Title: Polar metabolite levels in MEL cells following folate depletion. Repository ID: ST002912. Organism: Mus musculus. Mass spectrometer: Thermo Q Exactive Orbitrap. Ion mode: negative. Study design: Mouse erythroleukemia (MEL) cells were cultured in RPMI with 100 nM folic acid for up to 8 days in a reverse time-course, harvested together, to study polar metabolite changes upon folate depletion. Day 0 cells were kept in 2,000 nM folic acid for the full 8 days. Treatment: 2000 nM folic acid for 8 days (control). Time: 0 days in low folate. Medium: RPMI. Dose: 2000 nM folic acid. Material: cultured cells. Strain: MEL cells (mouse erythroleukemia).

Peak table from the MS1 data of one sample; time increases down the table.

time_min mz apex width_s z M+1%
4.38 86.000 2.4e4 17 - -
4.40 103.004 4.0e5 17 - -
4.40 128.036 3.5e5 85 - -
4.40 189.035 3.2e5 33 - -
4.40 160.062 2.8e5 36 - -
4.40 199.135 4.9e4 164 - -
4.40 153.020 4.7e4 17 - -
4.40 220.108 4.5e4 41 - -
4.40 349.243 4.1e4 99 - -
4.40 460.332 4.0e4 111 - -
4.40 153.995 3.8e4 23 - -
4.40 141.007 3.2e4 38 - -
4.40 323.151 3.1e4 38 - -
4.40 327.192 3.0e4 121 - -
4.40 185.112 2.5e4 19 - -
4.43 134.048 5.3e5 31 1 6
4.43 136.020 2.9e5 28 - -
4.43 200.003 2.3e5 20 - -
4.43 281.100 9.1e4 38 - -
4.43 88.012 7.2e4 20 - -
4.43 172.063 2.9e4 12 - -
4.45 177.041 7.7e4 38 - -
4.45 155.047 7.6e4 33 - -
4.45 221.094 4.8e4 30 - -
4.45 191.029 3.3e4 32 - -
4.48 263.166 3.6e4 29 - -
4.48 141.067 3.3e4 15 - -
4.48 146.083 3.3e4 15 - -
4.50 232.925 4.2e5 7 - -
4.50 133.016 1.0e5 15 - -
4.50 306.030 8.4e4 29 - -
4.50 250.948 7.0e4 126 - -
4.50 392.121 3.7e4 44 - -
4.50 279.125 3.6e4 92 - -
4.50 316.027 3.4e4 112 - -
4.50 278.185 2.7e4 39 - -
4.52 277.018 2.3e5 10 - -
4.52 296.101 1.3e5 23 - -
4.52 105.936 9.3e4 148 - -
4.52 178.073 3.8e4 25 - -
4.52 165.093 3.4e4 67 - -
4.52 215.129 3.1e4 28 - -
4.52 143.916 3.0e4 9 - -
4.52 265.063 2.7e4 12 - -
4.55 243.082 5.5e5 38 1 11
4.55 103.999 3.1e5 103 - -
4.55 144.103 7.9e4 25 - -
4.55 113.036 6.7e4 70 - -
4.55 363.574 4.9e4 26 - -
4.55 263.130 4.3e4 135 - -
4.55 339.328 3.6e4 98 - -
4.55 136.943 2.7e4 9 - -
4.57 279.086 1.5e5 17 - -
4.57 206.047 9.3e4 156 - -
4.57 219.015 8.2e4 94 - -
4.57 185.013 6.3e4 20 - -
4.57 219.088 3.1e4 35 - -
4.57 270.216 2.5e4 20 - -
4.60 130.051 3.2e5 9 - -
4.60 170.997 7.8e4 223 - -
4.60 164.058 6.8e4 23 - -
4.60 92.975 5.1e4 23 - -
4.60 172.026 3.9e4 20 - -
4.60 94.956 3.7e4 38 - -
4.60 297.281 2.9e4 10 - -
4.62 360.081 4.2e4 17 - -
4.62 501.181 4.1e4 25 - -
4.62 220.888 3.2e4 82 - -
4.65 99.009 5.1e5 101 - -
4.65 173.958 1.1e5 7 - -
4.65 358.065 7.9e4 19 - -
4.65 515.197 5.6e4 25 - -
4.65 301.142 4.2e4 25 - -
4.65 141.056 3.4e4 17 - -
4.65 395.391 2.7e4 16 - -
4.67 96.978 5.5e5 23 - -
4.67 71.014 5.1e5 32 - -
4.67 135.971 4.8e5 92 - -
4.67 145.052 4.1e5 6 - -
4.67 163.063 3.7e5 6 - -
4.67 109.041 3.3e5 6 - -
4.67 232.925 3.1e5 7 - -
4.67 171.067 2.7e5 9 - -
4.67 210.987 2.2e5 20 - -
4.67 149.046 1.9e5 33 - -
4.67 175.063 1.9e5 13 - -
4.67 157.052 1.7e5 6 - -
4.67 159.067 1.7e5 6 - -
4.67 131.036 1.5e5 6 - -
4.67 243.013 1.5e5 29 - -
4.67 122.036 1.4e5 14 - -
4.67 182.992 1.4e5 25 - -
4.67 133.052 1.3e5 10 - -
4.67 154.948 1.3e5 6 - -
4.67 152.981 1.1e5 25 - -
4.67 287.042 1.1e5 23 - -
4.67 194.940 1.1e5 17 - -
4.67 123.057 9.5e4 23 - -
4.67 250.979 9.2e4 26 - -
4.67 186.078 9.1e4 9 - -
4.67 389.018 8.9e4 23 - -
4.67 124.052 8.3e4 10 - -
4.67 173.083 8.0e4 6 - -
4.67 216.089 7.1e4 14 - -
4.67 139.002 6.5e4 29 - -
4.67 316.951 6.3e4 26 - -
4.67 129.025 5.9e4 17 - -
4.67 395.048 5.9e4 26 - -
4.67 81.046 5.4e4 90 - -
4.67 178.994 4.9e4 22 - -
4.67 112.052 4.9e4 16 - -
4.67 307.156 4.4e4 79 - -
4.67 215.093 4.3e4 33 - -
4.67 186.041 4.1e4 20 - -
4.67 173.027 3.9e4 25 - -
4.67 145.984 3.8e4 120 - -
4.67 126.056 3.7e4 150 - -
4.67 197.059 3.7e4 49 - -
4.67 245.078 3.4e4 45 - -
4.67 176.058 3.3e4 19 - -
4.67 183.067 3.2e4 14 - -
4.67 184.062 3.2e4 17 - -
4.67 132.868 3.2e4 16 - -
4.67 226.109 3.1e4 54 - -
4.67 266.953 2.5e4 29 - -
4.67 133.012 2.4e4 17 - -
4.69 288.930 1.9e5 23 - -
4.69 321.212 5.7e4 158 - -
4.69 234.151 3.7e4 115 - -
4.69 168.955 3.6e4 23 - -
4.69 322.078 3.2e4 38 - -
4.69 227.166 3.1e4 174 - -
4.69 185.112 3.0e4 28 - -
4.69 257.925 2.9e4 19 - -
4.69 255.125 2.7e4 44 - -
4.72 411.043 8.6e4 23 - -
4.72 213.125 6.1e4 26 - -
4.72 200.174 4.1e4 64 - -
4.72 78.967 3.6e4 80 - -
4.72 132.049 3.2e4 71 - -
4.74 259.964 6.3e4 48 - -
4.74 300.988 4.1e4 14 - -
4.74 170.102 3.5e4 90 - -
4.74 341.197 3.1e4 19 - -
4.77 381.033 1.2e5 25 - -
4.77 455.161 4.0e4 17 - -
4.77 102.020 2.7e4 17 - -
4.77 235.135 2.7e4 28 - -
4.79 135.971 4.0e5 131 - -
4.79 110.976 1.7e5 19 - -
4.79 344.148 8.6e4 38 - -
4.79 99.020 4.9e4 159 - -
4.79 268.237 3.1e4 17 - -
4.79 213.114 2.5e4 7 - -
4.79 243.088 2.4e4 30 - -
4.81 261.150 4.1e4 99 - -
4.84 190.073 1.2e5 51 - -
4.84 156.952 3.5e4 9 - -
4.84 172.093 3.2e4 16 - -
4.84 251.130 2.6e4 25 - -
4.86 255.064 2.4e4 10 - -
4.89 94.950 4.3e4 29 - -
4.89 74.033 2.7e4 12 - -
4.91 96.978 4.6e5 28 - -
4.91 156.076 1.5e5 17 - -
4.91 147.046 7.9e4 19 - -
4.91 160.970 3.4e4 36 - -
4.91 95.006 3.0e4 20 - -
4.91 96.009 2.9e4 84 - -
4.93 214.092 6.5e4 16 - -
4.93 107.934 5.1e4 147 - -
4.93 95.012 3.9e4 56 - -
4.93 222.915 3.6e4 9 - -
4.93 220.147 3.4e4 42 - -
4.93 101.989 3.2e4 51 - -
4.93 322.025 3.1e4 32 - -
4.93 339.328 2.9e4 12 - -
4.96 132.057 2.1e5 10 - -
4.96 148.062 1.3e5 23 - -
4.96 148.052 8.2e4 9 - -
4.96 136.052 7.3e4 9 - -
4.96 176.104 4.6e4 20 - -
4.96 167.070 3.3e4 10 - -
4.96 139.052 3.1e4 26 - -
4.96 78.967 2.9e4 17 - -
4.96 179.072 2.7e4 23 - -
4.98 128.036 3.2e5 41 - -
4.98 299.150 2.5e4 22 - -
5.01 99.009 5.1e5 23 - -
5.01 272.884 4.0e4 26 - -
5.01 95.005 3.2e4 33 - -
5.01 251.103 2.8e4 20 - -
5.01 310.176 2.8e4 16 - -
5.03 154.038 2.9e4 13 - -
5.03 102.990 2.5e4 19 - -
5.03 141.056 2.5e4 15 - -
5.06 116.929 4.1e5 67 - -
5.06 252.111 6.8e4 23 - -
5.06 272.966 5.1e4 35 - -
5.06 187.073 4.4e4 49 - -
5.06 190.019 4.2e4 38 - -
5.06 94.956 3.6e4 46 - -
5.06 268.106 3.4e4 20 - -
5.06 848.604 2.6e4 13 - -
5.06 235.954 2.5e4 17 - -
5.08 207.140 3.5e4 58 - -
5.08 213.114 3.2e4 12 - -
5.08 467.194 3.0e4 16 - -
5.08 180.016 2.8e4 22 - -
5.10 148.008 2.6e5 38 - -
5.10 310.903 2.0e5 9 - -
5.10 194.940 1.7e5 6 - -
5.10 173.958 1.3e5 6 - -
5.10 125.901 9.3e4 61 - -
5.10 174.955 9.1e4 13 - -
5.10 238.010 3.0e4 48 - -
5.10 140.072 2.8e4 45 - -
5.10 172.002 2.6e4 22 - -
5.13 94.993 1.0e5 83 - -
5.13 294.905 3.6e4 26 - -
5.13 154.051 2.8e4 31 - -
5.13 210.114 2.5e4 16 - -
5.13 129.039 2.5e4 33 - -
5.15 181.051 2.6e5 38 - -
5.15 114.937 2.1e5 33 - -
5.15 135.067 7.0e4 18 - -
5.15 129.024 5.4e4 28 - -
5.15 139.052 2.6e4 13 - -
5.18 129.031 3.4e4 35 - -
5.20 288.121 4.2e4 41 - -
5.20 213.012 3.3e4 10 - -
5.20 167.932 2.9e4 16 - -
5.20 844.579 2.6e4 6 - -
5.23 137.105 2.5e5 4 - -
5.23 371.976 5.9e4 29 - -
5.23 94.985 3.4e4 20 - -
5.23 182.054 3.4e4 22 - -
5.23 167.035 3.1e4 23 - -
5.23 154.960 2.8e4 31 - -
5.23 323.170 2.5e4 12 - -
5.25 82.954 4.4e5 16 - -
5.25 226.084 2.5e5 19 - -
5.27 140.048 9.4e4 19 - -
5.30 256.971 2.7e5 23 - -
5.30 258.968 9.7e4 20 - -
5.30 188.021 7.7e4 81 - -
5.30 129.014 5.6e4 10 - -
5.30 327.191 3.5e4 20 - -
5.32 96.978 4.7e5 35 - -
5.32 91.040 1.6e5 19 - -
5.32 328.046 8.5e4 38 - -
5.32 274.982 5.7e4 36 - -
5.32 227.130 3.9e4 39 - -
5.32 310.879 3.9e4 13 - -
5.32 110.036 3.8e4 35 - -
5.32 252.995 3.4e4 17 - -
5.32 132.049 3.2e4 12 - -
5.32 192.104 2.9e4 31 - -
5.32 280.237 2.5e4 13 - -
5.32 211.109 2.4e4 15 - -
5.35 145.015 2.6e5 65 - -
5.35 86.025 4.4e4 26 - -
5.35 225.150 3.2e4 29 - -
5.35 137.987 3.1e4 42 - -
5.35 297.048 3.0e4 17 - -
5.37 84.951 1.5e5 28 - -
5.37 173.046 9.5e4 36 - -
5.37 130.082 8.7e4 14 - -
5.37 395.392 2.9e4 12 - -
5.40 130.051 4.2e5 13 - -
5.40 112.041 6.2e4 75 - -
5.40 138.988 4.9e4 32 - -
5.40 276.979 3.1e4 13 - -
5.40 311.151 3.0e4 9 - -
5.40 381.033 3.0e4 9 - -
5.40 212.166 2.7e4 36 - -
5.40 279.125 2.5e4 19 - -
5.40 255.125 2.4e4 16 - -
5.40 208.935 2.4e4 10 - -
5.42 232.925 3.3e5 6 - -
5.42 194.940 1.5e5 7 - -
5.42 94.984 9.3e4 52 - -
5.42 385.094 3.5e4 15 - -
5.42 275.168 3.3e4 103 - -
5.42 215.093 3.3e4 12 - -
5.42 346.057 2.9e4 10 - -
5.44 293.998 2.2e5 84 - -
5.44 94.993 9.3e4 37 - -
5.44 80.012 7.3e4 191 - -
5.44 162.961 7.0e4 49 - -
5.44 289.993 5.9e4 28 - -
5.44 241.145 4.5e4 20 - -
5.44 304.105 3.9e4 16 - -
5.44 182.989 3.2e4 29 - -
5.47 208.986 5.4e5 212 - -
5.47 250.039 9.1e4 57 - -
5.47 197.959 5.3e4 44 - -
5.47 222.916 3.7e4 28 - -
5.49 372.972 1.6e5 81 - -
5.49 269.027 9.0e4 36 - -
5.49 178.018 5.1e4 41 - -
5.49 269.140 4.2e4 64 - -
5.49 154.999 4.1e4 14 - -
5.52 114.020 2.6e5 68 - -
5.52 245.048 1.2e5 16 - -
5.52 146.966 6.6e4 36 - -
5.52 347.044 5.4e4 14 - -
5.52 101.989 2.5e4 13 - -
5.54 148.034 9.6e4 17 - -
5.54 248.081 9.1e4 14 - -
5.54 139.109 7.6e4 13 - -
5.54 196.011 4.7e4 19 - -
5.54 208.078 3.7e4 14 - -
5.54 251.016 3.7e4 64 - -
5.54 95.006 3.3e4 23 - -
5.56 136.101 3.4e5 19 - -
5.56 130.051 1.4e5 11 - -
5.56 125.900 9.0e4 29 - -
5.56 130.137 7.6e4 20 - -
5.56 170.081 5.5e4 37 - -
5.56 136.108 5.1e4 22 - -
5.56 91.745 3.9e4 26 - -
5.56 128.072 3.9e4 19 - -
5.59 193.072 3.2e5 17 - -
5.59 114.937 2.0e5 42 - -
5.59 130.084 1.9e5 10 - -
5.59 103.040 9.2e4 48 - -
5.59 314.031 8.3e4 176 - -
5.59 166.023 7.6e4 230 - -
5.59 264.045 6.4e4 12 - -
5.59 130.037 6.1e4 23 - -
5.59 118.958 5.9e4 231 - -
5.59 124.041 5.8e4 214 - -
5.59 219.078 5.2e4 16 - -
5.59 129.068 4.1e4 33 - -
5.59 381.375 4.0e4 11 - -
5.61 84.009 1.6e5 47 - -
5.61 257.090 9.2e4 20 - -
5.61 139.052 3.9e4 13 - -
5.61 140.036 3.8e4 72 - -
5.61 187.109 3.4e4 11 - -
5.61 372.027 3.2e4 9 - -
5.61 169.062 2.9e4 10 - -
5.61 159.030 2.8e4 20 - -
5.64 201.114 4.6e4 12 - -
5.68 232.925 2.0e5 17 - -
5.68 156.944 1.5e5 117 - -
5.68 112.988 1.1e5 13 - -
5.68 142.999 7.8e4 14 - -
5.68 194.940 6.9e4 12 - -
5.68 330.132 5.3e4 36 - -
5.68 129.031 3.9e4 29 - -
5.68 102.990 3.8e4 14 - -
5.68 306.077 3.6e4 10 - -
5.71 80.012 8.4e4 12 - -
5.71 166.051 5.0e4 36 - -
5.71 141.093 2.5e4 7 - -
5.73 88.996 1.8e5 10 - -
5.73 125.900 8.7e4 10 - -
5.73 214.084 8.3e4 13 - -
5.73 242.008 4.6e4 40 - -
5.73 252.995 4.0e4 27 - -
5.73 96.009 3.1e4 10 - -
5.73 93.035 3.1e4 17 - -
5.73 223.134 2.9e4 9 - -
5.75 129.024 7.8e4 71 - -
5.75 139.976 5.2e4 13 - -
5.75 253.094 3.2e4 10 - -
5.78 142.015 8.9e4 134 - -
5.78 159.067 4.1e4 17 - -
5.80 296.991 3.4e4 9 - -
5.80 188.093 3.3e4 13 - -
5.83 89.015 5.9e4 32 - -
5.83 321.212 3.5e4 13 - -
5.83 197.959 2.9e4 10 - -
5.85 127.077 4.3e4 10 - -
5.85 192.002 3.8e4 13 - -
5.85 307.156 3.1e4 10 - -
5.87 161.065 9.3e4 27 - -
5.87 168.051 6.8e4 92 - -
5.87 281.151 5.8e4 42 - -
5.87 173.027 5.2e4 43 - -
5.87 129.059 2.6e4 20 - -
5.90 261.007 8.8e4 69 - -
5.90 165.093 2.9e4 24 - -
5.92 221.013 5.1e5 6 - -
5.92 232.925 1.3e5 7 - -
5.92 110.036 6.3e4 19 - -
5.92 150.018 5.6e4 16 - -
5.95 125.047 4.0e5 16 - -
5.95 142.999 2.7e5 10 - -
5.95 125.900 9.3e4 11 - -
5.95 334.079 6.1e4 33 - -
5.95 89.043 4.1e4 34 - -
5.97 238.109 6.0e4 13 - -
5.97 304.105 5.9e4 24 - -
5.97 209.990 5.0e4 60 - -
5.97 322.116 3.8e4 10 - -
5.99 130.093 1.5e5 20 - -
5.99 156.999 5.3e4 17 - -
